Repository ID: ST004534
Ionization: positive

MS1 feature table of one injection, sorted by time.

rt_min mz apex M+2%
0.09 313.311 2.4e4 -
0.09 315.168 5.6e3 -
0.11 339.191 6.1e3 -
0.11 300.337 5.3e3 -
0.12 335.166 8.0e3 -
0.15 333.132 6.9e3 -
0.15 307.133 5.9e3 -
0.16 335.126 9.6e3 -
0.16 346.258 6.4e3 -
0.18 304.276 1.7e4 -
0.18 341.326 1.7e4 -
0.18 313.352 9.5e3 -
0.18 332.353 9.5e3 -
0.18 303.267 9.3e3 -
0.18 307.152 8.6e3 -
0.18 321.182 6.1e3 -
0.18 335.946 5.0e3 -
0.19 343.129 8.2e3 -
0.19 345.263 5.9e3 -
0.22 355.341 3.2e4 -
0.22 377.195 2.8e4 -
0.22 387.910 2.1e4 -
0.22 368.279 1.9e4 -
0.22 362.341 1.4e4 -
0.24 363.290 4.5e4 -
0.24 375.367 3.7e4 -
0.24 357.278 2.3e4 -
0.24 375.234 2.2e4 -
0.24 354.260 2.1e4 -
0.24 380.313 1.6e4 -
0.24 362.303 1.4e4 -
0.24 381.277 1.1e4 -
0.25 372.189 4.3e4 -
0.25 398.436 4.1e4 -
0.25 363.198 3.5e4 -
0.25 398.328 3.1e4 -
0.25 396.370 2.4e4 -
0.25 387.299 1.9e4 -
0.25 353.243 1.6e4 -
0.25 359.961 1.6e4 -
0.25 373.198 1.6e4 -
0.25 382.405 1.5e4 -
0.25 387.251 1.5e4 -
0.25 383.184 1.5e4 -
0.25 356.066 7.6e3 -
0.26 374.980 3.6e4 -
0.26 397.293 3.5e4 -
0.26 384.370 3.5e4 -
0.26 387.182 3.3e4 -
0.26 384.913 2.5e4 -
0.26 369.122 2.5e4 -
0.26 370.394 2.4e4 -
0.26 359.232 2.0e4 -
0.26 371.226 2.0e4 -
0.26 373.219 2.0e4 -
0.26 367.017 1.8e4 -
0.26 353.207 1.6e4 -
0.26 378.929 1.4e4 -
0.26 382.353 1.3e4 -
0.26 374.327 1.2e4 -
0.26 376.284 1.1e4 -
0.26 398.399 7.8e3 -
0.27 372.309 4.9e4 -
0.27 360.150 4.3e4 -
0.27 364.357 4.3e4 -
0.27 362.990 3.8e4 -
0.27 358.295 3.2e4 -
0.27 351.193 2.3e4 -
0.27 391.237 2.2e4 -
0.27 357.214 2.2e4 -
0.27 387.274 2.1e4 -
0.27 371.941 1.9e4 -
0.27 355.197 1.9e4 -
0.27 386.012 1.7e4 -
0.27 374.339 1.5e4 -
0.27 357.314 1.5e4 -
0.27 386.241 1.2e4 -
0.28 380.276 3.7e4 -
0.28 392.346 3.5e4 -
0.28 361.196 3.4e4 -
0.28 353.341 3.4e4 -
0.28 374.946 3.2e4 -
0.28 364.282 3.2e4 -
0.28 367.209 2.8e4 -
0.28 379.236 2.6e4 -
0.28 388.223 2.2e4 -
0.28 395.239 1.7e4 -
0.28 397.368 1.7e4 -
0.28 366.976 1.7e4 -
0.28 367.134 1.7e4 -
0.28 377.963 1.6e4 -
0.28 387.199 1.4e4 -
0.28 359.257 1.4e4 -
0.28 350.232 9.5e3 -
0.28 357.347 8.0e3 -
0.30 361.219 4.8e4 -
0.30 381.336 4.6e4 -
0.30 367.264 4.1e4 -
0.30 355.245 3.9e4 -
0.30 387.328 3.7e4 -
0.30 354.375 3.1e4 -
0.30 355.068 2.7e4 -
0.30 366.108 2.5e4 -
0.30 364.951 2.3e4 -
0.30 388.185 1.9e4 -
0.30 385.398 1.9e4 -
0.30 399.249 1.7e4 -
0.30 360.084 1.5e4 -
0.30 364.985 1.1e4 -
0.31 389.046 3.6e4 -
0.31 382.368 3.5e4 -
0.31 391.228 3.2e4 -
0.31 399.179 2.8e4 -
0.31 351.002 2.3e4 -
0.31 395.314 2.3e4 -
0.31 369.537 2.3e4 -
0.31 376.343 2.0e4 -
0.31 358.843 1.9e4 -
0.31 355.261 1.8e4 -
0.31 397.348 1.7e4 -
0.31 365.228 1.5e4 -
0.31 381.224 1.3e4 -
0.31 359.053 1.1e4 -
0.31 396.345 1.1e4 -
0.31 386.313 9.7e3 -
0.32 367.301 5.0e4 -
0.32 364.342 4.3e4 -
0.32 373.257 3.2e4 -
0.32 389.396 2.7e4 -
0.32 399.270 2.4e4 -
0.32 399.308 2.4e4 -
0.32 365.135 1.9e4 -
0.32 350.186 1.8e4 -
0.32 398.362 1.6e4 -
0.32 361.840 1.4e4 -
0.32 352.307 1.4e4 -
0.32 393.225 1.0e4 -
0.33 387.363 4.2e4 -
0.33 369.166 3.8e4 -
0.33 370.324 3.6e4 -
0.33 375.323 2.9e4 -
0.33 380.350 2.3e4 -
0.33 394.211 2.3e4 -
0.33 363.250 2.3e4 -
0.33 365.266 2.2e4 -
0.33 383.215 1.9e4 -
0.33 361.311 1.9e4 -
0.33 362.204 1.7e4 -
0.33 355.153 1.7e4 -
0.33 387.251 1.3e4 -
0.33 385.233 1.2e4 -
0.33 395.961 1.2e4 -
0.34 352.246 4.7e4 -
0.34 398.943 2.6e4 -
0.34 375.304 2.2e4 -
0.34 386.398 1.7e4 -
0.34 355.186 1.1e4 -
0.35 397.272 4.2e4 -
0.35 358.244 3.9e4 -
0.35 378.980 3.6e4 -
0.35 356.315 3.2e4 -
0.35 389.277 1.4e4 -
0.35 354.096 1.3e4 -
0.35 354.409 1.2e4 -
0.35 359.354 1.2e4 -
0.43 419.027 4.3e3 -
0.43 408.230 3.7e3 -
0.43 423.217 2.5e3 -
0.44 425.447 3.4e3 -
0.44 406.307 3.1e3 -
0.44 408.010 3.0e3 -
0.44 431.179 2.3e3 -
0.44 434.333 2.2e3 -
0.44 402.177 2.1e3 -
0.44 416.035 1.9e3 -
0.45 409.255 8.1e3 -
0.45 410.323 6.7e3 -
0.45 445.312 4.1e3 -
0.45 404.337 3.9e3 -
0.45 407.351 3.3e3 -
0.45 433.869 3.2e3 -
0.45 423.291 2.6e3 -
0.45 418.000 2.6e3 -
0.45 407.117 2.4e3 -
0.45 421.404 2.4e3 -
0.45 442.192 2.0e3 -
0.46 409.285 1.4e4 -
0.46 421.308 6.2e3 -
0.46 405.314 4.6e3 -
0.46 400.282 3.3e3 -
0.46 449.270 3.1e3 -
0.46 431.086 3.0e3 -
0.46 421.184 2.9e3 -
0.46 404.975 2.8e3 -
0.46 426.261 2.6e3 -
0.46 434.882 2.6e3 -
0.46 432.848 2.3e3 -
0.46 419.167 2.3e3 -
0.47 405.336 9.2e3 -
0.47 424.960 7.6e3 -
